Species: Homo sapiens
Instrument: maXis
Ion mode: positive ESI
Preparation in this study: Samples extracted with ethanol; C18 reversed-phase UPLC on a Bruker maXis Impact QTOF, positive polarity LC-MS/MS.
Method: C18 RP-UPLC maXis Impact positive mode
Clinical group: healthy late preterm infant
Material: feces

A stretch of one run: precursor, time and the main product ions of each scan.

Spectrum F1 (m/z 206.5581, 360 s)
ions = [(77.0375,12),(95.0494,18),(105.0342,100),(105.0695,5),(106.0361,14),(117.0035,8),(150.9846,27),(160.9916,18),(168.9944,11),(179.0034,58),(184.0046,8),(197.0140,90),(198.0178,10)]

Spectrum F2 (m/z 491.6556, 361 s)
ions = [(105.0333,40),(149.0602,62),(150.0632,6),(179.0024,4),(197.0126,7),(215.0235,11),(267.0548,7),(285.0652,8),(334.0971,100),(335.1003,12),(371.0804,13),(389.0912,10),(475.1057,30),(476.1095,9)]

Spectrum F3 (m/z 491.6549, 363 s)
ions = [(105.0332,41),(149.0601,66),(150.0635,7),(179.0023,4),(197.0128,7),(215.0232,12),(267.0545,7),(285.0649,9),(334.0970,100),(335.1004,12),(371.0798,13),(389.0905,9),(475.1060,31),(476.1095,8)]

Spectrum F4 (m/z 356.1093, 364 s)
ions = [(105.0332,45),(149.0600,100),(150.0634,4),(179.0013,4),(197.0127,8),(215.0225,12),(267.0552,3),(285.0639,4),(311.0813,5)]

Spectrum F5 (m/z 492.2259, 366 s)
ions = [(105.0332,39),(149.0598,64),(150.0630,6),(184.0731,16),(197.0124,7),(215.0229,9),(267.0548,6),(285.0638,8),(334.0963,100),(335.0992,10),(371.0799,12),(389.0904,9),(475.1040,26),(476.1093,9)]

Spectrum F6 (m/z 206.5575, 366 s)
ions = [(77.0381,21),(95.0482,15),(105.0336,100),(150.9827,22),(160.9911,18),(168.9926,7),(179.0020,46),(194.9721,6),(197.0117,79)]

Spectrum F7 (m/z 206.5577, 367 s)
ions = [(77.0400,7),(95.0484,14),(105.0343,100),(106.0365,10),(117.0020,9),(137.0515,6),(150.9820,14),(160.9885,19),(168.9981,8),(179.0030,78),(197.0134,76)]

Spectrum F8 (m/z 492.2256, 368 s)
ions = [(104.1062,6),(105.0331,43),(149.0598,70),(150.0626,7),(184.0733,26),(197.0119,7),(215.0227,10),(285.0630,10),(334.0965,100),(335.0998,13),(371.0791,12),(389.0905,10),(475.1052,27),(476.1080,7)]

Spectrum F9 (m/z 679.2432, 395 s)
ions = [(335.1873,8),(337.1023,100),(338.1056,18),(353.1961,7),(365.1329,67),(366.1361,16),(659.3195,3),(677.3288,5)]

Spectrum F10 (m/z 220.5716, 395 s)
ions = [(56.9640,5),(77.0366,8),(95.0483,14),(105.0334,100),(106.0394,4),(117.0001,7),(150.9830,39),(160.9894,22),(168.9930,16),(179.0009,37),(197.0119,73),(198.0163,5),(215.0210,86),(216.0255,8)]

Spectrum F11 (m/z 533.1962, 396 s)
ions = [(105.0324,87),(106.0356,7),(163.0745,77),(164.0771,9),(197.0111,6),(215.0211,11),(359.0782,6),(362.1248,86),(363.1285,10),(399.1076,11),(503.1324,100),(504.1362,33),(505.1397,7),(521.1429,13)]

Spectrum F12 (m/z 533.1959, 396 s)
ions = [(105.0321,97),(106.0354,10),(163.0740,79),(164.0780,8),(179.0006,6),(197.0107,8),(215.0212,13),(362.1248,71),(363.1282,9),(399.1082,11),(503.1322,100),(504.1364,31),(505.1374,7),(521.1407,12)]

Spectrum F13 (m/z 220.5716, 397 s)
ions = [(77.0362,14),(95.0468,21),(105.0332,88),(106.0363,7),(116.9990,6),(150.9832,38),(160.9905,13),(168.9925,10),(179.0002,40),(180.0040,6),(197.0118,57),(209.0273,8),(215.0216,100),(216.0251,11)]

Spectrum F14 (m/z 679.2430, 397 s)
ions = [(335.2143,4),(337.1020,100),(338.1050,19),(365.1327,63),(366.1360,15)]

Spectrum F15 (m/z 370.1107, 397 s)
ions = [(95.0459,9),(95.0837,8),(105.0327,100),(107.0840,7),(109.1008,8),(133.1004,10),(150.9814,11),(151.1103,8),(163.0753,55),(209.0238,12),(235.0041,7),(253.0132,13),(261.2174,6),(345.1973,8)]

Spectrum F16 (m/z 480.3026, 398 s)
ions = [(81.0690,4),(105.0313,13),(135.1164,7),(149.0585,11),(155.0107,5),(163.0756,12),(215.0239,5),(233.0776,5),(308.2933,31),(309.2959,6),(339.2868,100),(340.2912,30),(477.2780,5),(480.2972,4)]

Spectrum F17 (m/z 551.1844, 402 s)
ions = [(105.0322,11),(149.0585,100),(150.0616,10),(193.0847,6)]

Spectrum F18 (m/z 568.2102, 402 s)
ions = [(105.0322,8),(149.0586,100),(150.0623,11),(193.0845,9),(233.0775,3)]

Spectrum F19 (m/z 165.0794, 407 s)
ions = [(77.0371,23),(95.0476,33),(96.0506,3),(105.0336,100),(106.0367,13)]

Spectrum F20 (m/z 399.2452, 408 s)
ions = [(98.9822,14),(101.0954,6),(105.0320,56),(124.9979,4),(143.0094,10),(163.0737,100),(199.0706,18),(299.1580,6)]

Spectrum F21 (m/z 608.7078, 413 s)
ions = [(89.0582,55),(121.0635,23),(133.0849,65),(144.0764,24),(166.0898,17),(177.1107,51),(221.1381,16),(247.2037,38),(291.2289,19),(365.1340,17),(407.2007,20),(451.2263,27),(605.4165,100),(606.4199,58)]

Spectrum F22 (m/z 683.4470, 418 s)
ions = [(89.0618,48),(121.0684,32),(133.0905,100),(144.0818,22),(165.0967,23),(166.0959,23),(177.1187,50),(247.2140,65),(291.2415,49),(407.2166,21),(451.2442,24),(680.4207,79),(680.9233,58),(681.4283,30)]

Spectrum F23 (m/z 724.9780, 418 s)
ions = [(89.0621,48),(121.0683,24),(133.0905,100),(144.0819,27),(147.0852,16),(165.0975,21),(166.0967,22),(177.1181,58),(188.1093,15),(247.2144,59),(291.2415,45),(365.1481,18),(407.2149,18),(451.2447,20)]

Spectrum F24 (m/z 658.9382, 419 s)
ions = [(89.0624,54),(121.0691,39),(133.0908,100),(144.0825,28),(147.0858,20),(165.0973,23),(166.0973,23),(177.1188,47),(247.2144,62),(291.2420,41),(365.1490,20),(407.2181,18),(451.2446,20),(495.2734,17)]

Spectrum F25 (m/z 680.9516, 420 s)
ions = [(89.0620,48),(121.0686,22),(133.0906,84),(144.0829,24),(166.0967,20),(177.1191,43),(247.2145,59),(291.2428,31),(337.1157,48),(365.1492,100),(366.1502,19),(407.2169,21),(451.2449,24),(677.4650,20)]

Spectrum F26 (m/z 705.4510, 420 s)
ions = [(89.0623,7),(121.0690,4),(133.0909,14),(144.0824,5),(166.0960,4),(177.1193,6),(247.2147,8),(291.2428,7),(365.1481,21),(451.2436,4),(702.4370,11),(702.9379,9),(703.4399,4),(705.4459,100)]

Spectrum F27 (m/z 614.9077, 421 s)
ions = [(89.0621,35),(121.0681,23),(133.0901,62),(144.0820,14),(147.0859,12),(165.0964,12),(166.0968,11),(177.1186,28),(247.2132,32),(291.2412,20),(319.2350,100),(320.2371,16),(407.2156,12),(495.2697,10)]

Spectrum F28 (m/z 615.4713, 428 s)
ions = [(89.0609,5),(133.0894,10),(177.1165,5),(247.2120,3),(319.2315,100),(320.2354,19)]

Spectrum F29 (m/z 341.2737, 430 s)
ions = [(91.0555,3),(105.0351,100),(106.0400,4),(163.0788,98),(164.0789,4),(227.1077,4),(233.0735,7),(251.0880,5),(277.1013,4),(303.1880,3),(321.1302,3),(335.1915,7),(339.2293,5),(341.2738,87)]

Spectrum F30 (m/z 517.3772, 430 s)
ions = [(89.0607,4),(102.0686,2),(133.0888,8),(177.1162,4),(221.1436,1),(239.1517,1),(335.1979,1),(353.2086,2),(371.2205,3),(375.2060,1),(494.3218,1),(515.3319,5),(515.3688,4),(517.3813,100)]

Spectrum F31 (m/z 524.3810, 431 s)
ions = [(86.0978,5),(89.0612,4),(104.1088,25),(125.0026,7),(133.0889,6),(184.0778,100),(185.0815,7),(241.2217,4),(258.1157,3),(341.3116,7),(506.3713,4),(521.3202,4),(522.3225,3),(524.3809,17)]

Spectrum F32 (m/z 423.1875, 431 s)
ions = [(89.0624,2),(105.0349,3),(163.0781,2),(180.9936,2),(239.1528,2),(301.0963,2),(301.1471,38),(302.1517,7),(353.2077,3),(357.2336,2),(371.2187,6),(420.2894,22),(421.2890,7),(423.1866,100)]

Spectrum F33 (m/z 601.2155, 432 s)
ions = [(89.0610,2),(133.0885,3),(149.0639,1),(163.0793,1),(177.1167,1),(233.0836,19),(234.0867,2),(261.1170,1),(341.3136,3),(381.1020,23),(382.1059,5),(479.1770,9),(480.1819,2),(601.2155,100)]

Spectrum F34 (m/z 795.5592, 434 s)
ions = [(133.0892,1),(177.1160,1),(792.6082,1),(793.5424,1),(795.5594,100)]

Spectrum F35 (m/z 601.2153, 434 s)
ions = [(89.0608,3),(133.0888,6),(177.1158,2),(233.0841,20),(234.0861,2),(261.1143,2),(341.3124,3),(342.3168,1),(381.1029,24),(382.1055,5),(479.1762,12),(480.1798,4),(599.3687,2),(601.2156,100)]

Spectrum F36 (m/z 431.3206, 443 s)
ions = [(133.0883,3),(428.2808,12),(428.7838,11),(429.3281,100)]

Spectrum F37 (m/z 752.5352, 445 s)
ions = [(751.5323,100),(752.5359,38)]

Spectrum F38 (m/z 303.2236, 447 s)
ions = [(71.0135,24),(89.0246,100),(99.0087,4),(145.0889,20),(205.0203,3)]

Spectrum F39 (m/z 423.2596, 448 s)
ions = [(134.9873,11),(152.9986,45),(162.9833,34),(180.9943,100),(181.9978,4),(199.0053,16),(237.0584,5)]

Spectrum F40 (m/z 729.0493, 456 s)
ions = [(89.0608,7),(133.0880,13),(149.0138,5),(177.1165,6),(197.1242,12),(206.1286,13),(243.1483,28),(263.2420,5),(337.2118,8),(374.2657,100),(374.7670,47),(375.2680,13),(377.2737,44),(378.2769,8)]

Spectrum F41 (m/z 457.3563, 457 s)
ions = [(135.1206,2),(154.0915,1),(189.1682,6),(207.1791,13),(208.1811,1),(215.1475,3),(229.1637,11),(233.1593,7),(247.1751,5),(399.3161,3),(437.3485,7),(438.3562,2),(455.3574,7),(457.3571,100)]

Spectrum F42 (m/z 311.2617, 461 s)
ions = [(95.0492,4),(97.1035,4),(105.0349,38),(149.0623,100),(149.1357,6),(151.1132,4),(293.2260,5),(309.2243,5),(311.2615,76)]

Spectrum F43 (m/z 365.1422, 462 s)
ions = [(85.1008,3),(105.0350,5),(133.0902,3),(151.1006,4),(243.1035,8),(277.1016,3),(317.1825,25),(318.1879,4),(335.1934,39),(336.2014,10),(362.7408,3),(365.1420,100)]

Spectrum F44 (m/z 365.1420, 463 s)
ions = [(89.0602,4),(161.0651,3),(163.0791,3),(189.0067,5),(243.1048,7),(251.0511,3),(299.1366,6),(301.1543,3),(317.1834,30),(318.1891,4),(319.1620,4),(335.1957,34),(336.1965,8),(365.1426,100)]

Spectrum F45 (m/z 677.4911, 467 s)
ions = [(133.0894,1),(184.0777,1),(309.2856,1),(337.1111,12),(338.1147,1),(365.1420,19),(366.1456,4),(631.3924,1),(675.4672,1),(677.4907,100)]

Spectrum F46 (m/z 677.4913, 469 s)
ions = [(133.0868,1),(337.1100,11),(338.1168,2),(365.1420,21),(366.1463,4),(675.4597,1),(677.4918,100)]

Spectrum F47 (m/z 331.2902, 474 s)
ions = [(95.0870,5),(105.0355,27),(106.0406,3),(109.1027,4),(149.0625,100),(150.0663,12),(239.2395,4)]

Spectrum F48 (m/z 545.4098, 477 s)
ions = [(109.1027,1),(117.0924,1),(121.0669,1),(133.0895,1),(233.0840,1),(337.1096,5),(338.1106,1),(359.2134,1),(367.1979,3),(368.2019,1),(447.2999,1),(543.3719,2),(543.4008,2),(545.4108,100)]

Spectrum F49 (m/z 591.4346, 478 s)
ions = [(411.3689,100),(412.3724,33),(413.3774,5),(429.3784,4),(589.4372,16)]

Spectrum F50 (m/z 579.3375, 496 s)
ions = [(152.9975,7),(162.9823,8),(180.9932,52),(199.0034,9),(216.9935,7),(219.0091,9),(235.0043,34),(237.0561,9),(244.9890,19),(262.9999,100),(264.0025,9),(319.0630,15),(393.1360,5),(449.1999,8)]

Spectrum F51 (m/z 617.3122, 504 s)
ions = [(259.0378,10),(269.1403,21),(315.1015,26),(389.1752,16),(393.9773,13),(413.9855,10),(455.9925,12),(475.9991,18),(477.9940,27),(540.0107,82),(558.0233,23),(561.2514,9),(615.4440,26),(617.3137,100)]

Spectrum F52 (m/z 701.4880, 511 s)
ions = [(184.0753,7),(309.2841,4),(310.2856,3),(311.2886,3),(336.1770,2),(337.1098,3),(349.0511,3),(365.1365,2),(402.2375,3),(421.2946,2),(563.5161,3),(698.4518,2),(699.4722,8),(701.4865,100)]

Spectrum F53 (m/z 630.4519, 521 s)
ions = [(97.1051,7),(115.0770,18),(117.0909,11),(161.1374,10),(311.3025,23),(387.2360,8),(389.2544,10),(439.3676,8),(505.3378,10),(563.3918,7),(627.4120,100),(627.9102,69),(628.4121,38),(628.9125,7)]

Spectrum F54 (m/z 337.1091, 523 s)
ions = [(95.0862,7),(115.9657,19),(133.9759,9),(335.1860,9),(337.1096,100)]

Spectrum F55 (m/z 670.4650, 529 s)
ions = [(117.0928,4),(175.1368,3),(186.1277,3),(233.1701,2),(313.2001,2),(389.2564,3),(447.3021,2),(448.3001,2),(505.3436,2),(621.4265,2),(667.5184,8),(668.4858,2),(668.5210,3),(670.4659,100)]

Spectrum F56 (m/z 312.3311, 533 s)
ions = [(88.0762,14),(105.0349,17),(148.0945,1),(149.0618,47),(310.3158,8),(312.3304,100)]

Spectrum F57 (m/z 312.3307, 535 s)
ions = [(77.0398,5),(88.0779,8),(105.0343,47),(116.9724,10),(135.0823,15),(136.0869,5),(149.0622,100),(159.1190,11),(217.1654,5),(310.3150,7),(312.3302,97)]

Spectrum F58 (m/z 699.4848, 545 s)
ions = [(115.0791,2),(117.0931,4),(175.1358,4),(184.0769,19),(227.1324,3),(321.0644,4),(389.2557,3),(401.2365,3),(447.2953,5),(505.3366,3),(563.3832,4),(621.4280,3),(697.4716,4),(699.4854,100)]

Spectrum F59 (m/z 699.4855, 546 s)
ions = [(115.0761,7),(117.0929,5),(184.0765,36),(227.1311,8),(321.0660,8),(367.0730,4),(401.2329,4),(415.2376,4),(509.3926,4),(679.4730,4),(696.4587,4),(697.4776,6),(697.5201,6),(699.4846,100)]

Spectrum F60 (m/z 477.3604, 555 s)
ions = [(475.3740,1),(477.3601,100)]

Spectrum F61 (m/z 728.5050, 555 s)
ions = [(117.0917,5),(157.1057,3),(175.1349,5),(184.0759,6),(186.1263,3),(337.1085,8),(389.2566,4),(447.3010,6),(505.3394,5),(563.3799,3),(621.4215,3),(679.4680,4),(725.5020,4),(728.5071,100)]

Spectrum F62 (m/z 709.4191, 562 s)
ions = [(117.0919,6),(175.1353,9),(184.0767,19),(365.1393,79),(366.1415,23),(651.3436,15),(652.3417,6),(653.3610,9),(706.4793,10),(706.9713,5),(707.3060,5),(707.4042,70),(707.4818,55),(709.4219,100)]

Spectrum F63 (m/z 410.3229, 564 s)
ions = [(95.0873,10),(107.0847,6),(109.0998,5),(150.0702,13),(151.0774,100),(152.0822,16),(171.1210,6),(177.0941,5),(189.0942,16),(191.1087,24),(201.1321,5),(203.1099,12),(205.1250,6),(206.1323,6)]

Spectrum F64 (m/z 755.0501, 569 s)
ions = [(117.0925,100),(175.1353,67),(184.0758,97),(186.1274,52),(233.1781,43),(331.2139,38),(389.2558,75),(447.2995,83),(457.3188,37),(505.3378,65),(563.3799,56),(621.4252,54),(679.4646,50),(737.5084,52)]

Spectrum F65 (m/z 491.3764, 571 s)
ions = [(109.1032,3),(125.0636,4),(161.0979,10),(189.0935,7),(209.1188,11),(376.2180,11),(488.3642,5),(489.3339,9),(489.4018,3),(491.3750,100)]

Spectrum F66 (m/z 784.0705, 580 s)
ions = [(115.0769,40),(117.0924,85),(157.1059,49),(175.1362,83),(184.0765,100),(186.1274,36),(233.1777,39),(389.2559,78),(447.2980,86),(505.3413,80),(563.3810,73),(621.4250,52),(679.4674,51),(737.5063,41)]

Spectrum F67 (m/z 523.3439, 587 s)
ions = [(171.1393,2),(209.1217,2),(235.1344,6),(520.4087,6),(521.4124,6),(523.3445,100)]

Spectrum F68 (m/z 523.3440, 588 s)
ions = [(153.0902,2),(235.1357,7),(236.1389,5),(250.2558,2),(401.3140,2),(520.4096,7),(521.4202,6),(523.3437,100)]

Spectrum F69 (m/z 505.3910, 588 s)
ions = [(171.1395,3),(262.2544,11),(263.2624,5),(324.3328,3),(370.3350,3),(503.3784,3),(505.3915,100)]

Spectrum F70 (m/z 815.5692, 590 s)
ions = [(117.0921,5),(157.1066,5),(157.1222,3),(175.1364,4),(186.1278,3),(389.2549,7),(447.2968,7),(505.3404,6),(563.3825,6),(621.4230,6),(679.4688,4),(737.5105,4),(795.5513,3),(815.5700,100)]

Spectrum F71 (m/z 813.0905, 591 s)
ions = [(115.0764,42),(117.0923,86),(157.1079,40),(175.1358,75),(186.1273,50),(233.1788,47),(389.2567,72),(447.2983,100),(505.3408,83),(563.3822,91),(621.4246,74),(622.4286,39),(679.4631,72),(737.5093,40)]

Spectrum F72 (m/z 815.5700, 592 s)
ions = [(117.0918,6),(157.1241,3),(175.1355,5),(186.1279,4),(233.1787,3),(389.2532,6),(447.2963,8),(505.3391,8),(563.3804,6),(621.4213,6),(634.5843,3),(679.4658,6),(737.5059,5),(815.5692,100)]

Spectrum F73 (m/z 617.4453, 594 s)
ions = [(264.2719,7),(309.2841,9),(331.9572,9),(333.1713,27),(393.9754,17),(413.9785,11),(415.9783,7),(455.9902,13),(476.0002,18),(477.9926,34),(540.0092,81),(558.0218,30),(615.4243,11),(617.4439,100)]

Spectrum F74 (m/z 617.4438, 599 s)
ions = [(236.2413,7),(264.2726,8),(309.2827,8),(333.1710,10),(393.9763,15),(413.9810,14),(415.9773,10),(455.9932,17),(475.9982,19),(477.9936,36),(540.0097,83),(558.0207,31),(615.4266,9),(617.4437,100)]

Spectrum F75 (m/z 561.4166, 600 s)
ions = [(95.0844,1),(123.1176,1),(171.1183,1),(185.1573,1),(264.2651,1),(275.1296,7),(277.1397,1),(281.2996,1),(282.2837,3),(310.3134,2),(327.3409,1),(447.2975,1),(559.4007,8),(561.4176,100)]

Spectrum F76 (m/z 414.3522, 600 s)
ions = [(109.1046,3),(150.0677,17),(151.0779,100),(152.0833,14),(153.0560,4),(165.0952,4),(175.0808,4),(177.0944,5),(191.1096,17),(205.1279,3),(245.0371,6),(411.3650,10),(412.3683,7),(414.3526,24)]

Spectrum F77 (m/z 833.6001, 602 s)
ions = [(115.0761,47),(117.0922,100),(157.1236,52),(175.1353,94),(186.1270,24),(233.1778,46),(331.2125,26),(389.2557,58),(447.2960,64),(505.3383,45),(563.3828,50),(621.4227,43),(679.4636,42),(737.5094,45)]

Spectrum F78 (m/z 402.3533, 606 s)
ions = [(121.0664,6),(136.0535,38),(137.0613,100),(138.0684,43),(139.0727,4),(149.0614,6),(150.0692,17),(151.0759,5),(163.0779,13),(177.0935,78),(178.0972,9),(191.1091,6),(400.3152,4),(402.3531,52)]

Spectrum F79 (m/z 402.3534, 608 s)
ions = [(108.0572,5),(136.0534,35),(137.0611,100),(138.0688,43),(139.0715,4),(149.0620,4),(149.0976,4),(150.0692,15),(151.0752,4),(163.0774,12),(177.0934,73),(178.0975,10),(191.1091,4),(402.3533,44)]

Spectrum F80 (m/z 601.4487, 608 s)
ions = [(317.1760,100),(318.1788,17),(319.1882,3),(411.3663,83),(412.3683,23),(413.3738,4),(601.4493,31)]

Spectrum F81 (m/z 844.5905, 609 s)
ions = [(117.0927,10),(157.1262,5),(175.1365,5),(309.2819,6),(389.2545,6),(447.2985,9),(505.3413,6),(563.3792,8),(621.4208,9),(679.4658,7),(737.5093,7),(842.5744,27),(843.0760,26),(844.5885,100)]

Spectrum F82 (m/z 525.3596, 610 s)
ions = [(151.1165,3),(243.1390,2),(481.5282,2),(506.4956,3),(522.6045,19),(523.4388,7),(523.6071,9),(525.3604,100)]

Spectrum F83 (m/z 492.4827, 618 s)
ions = [(224.2416,12),(236.2409,100),(237.2428,18),(254.2518,13),(264.2728,28),(265.2747,7),(282.2837,6),(336.8031,3)]

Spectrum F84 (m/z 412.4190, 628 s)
ions = [(69.0704,3),(85.1027,4),(95.0875,6),(97.1019,4),(111.1196,3),(122.0732,3),(123.0824,4),(150.0703,17),(151.0776,100),(152.0836,6),(163.0777,3),(177.0944,12),(191.1094,21)]

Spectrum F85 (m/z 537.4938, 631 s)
ions = [(95.0859,4),(133.1023,4),(250.2579,11),(256.2662,4),(262.2571,100),(263.2600,17),(264.2704,8),(280.2687,22),(281.2687,5),(336.8075,7),(381.8026,12),(426.8030,7),(518.4968,5),(537.4909,5)]

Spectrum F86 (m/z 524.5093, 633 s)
ions = [(236.2435,4),(238.2565,11),(250.2569,100),(251.2598,18),(264.2726,9),(268.2673,16),(506.5012,3)]

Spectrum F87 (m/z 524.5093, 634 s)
ions = [(238.2565,11),(250.2570,100),(251.2596,20),(264.2725,8),(268.2681,18),(269.2702,3)]

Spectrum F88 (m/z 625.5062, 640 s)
ions = [(477.9958,4),(540.0109,11),(558.0229,4),(622.0350,100),(623.0381,24),(625.5083,13)]

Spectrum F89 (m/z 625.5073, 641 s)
ions = [(317.1763,5),(477.9952,4),(540.0105,11),(558.0208,3),(622.0347,100),(623.0373,24),(625.5066,13)]

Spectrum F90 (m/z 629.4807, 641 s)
ions = [(117.0926,4),(174.0748,3),(203.0955,4),(261.1393,4),(317.1772,100),(318.1802,17),(319.1885,4),(345.2084,6),(347.2267,3),(626.4536,3),(626.5109,32),(627.4650,3),(627.5145,8),(629.4796,39)]

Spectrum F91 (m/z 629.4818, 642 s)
ions = [(174.0766,7),(175.0730,5),(203.0965,11),(232.1171,7),(249.0701,6),(317.1761,100),(318.1808,23),(319.1914,6),(345.2052,10),(389.2539,6),(447.2935,5),(626.5112,36),(627.5140,12),(629.4799,57)]
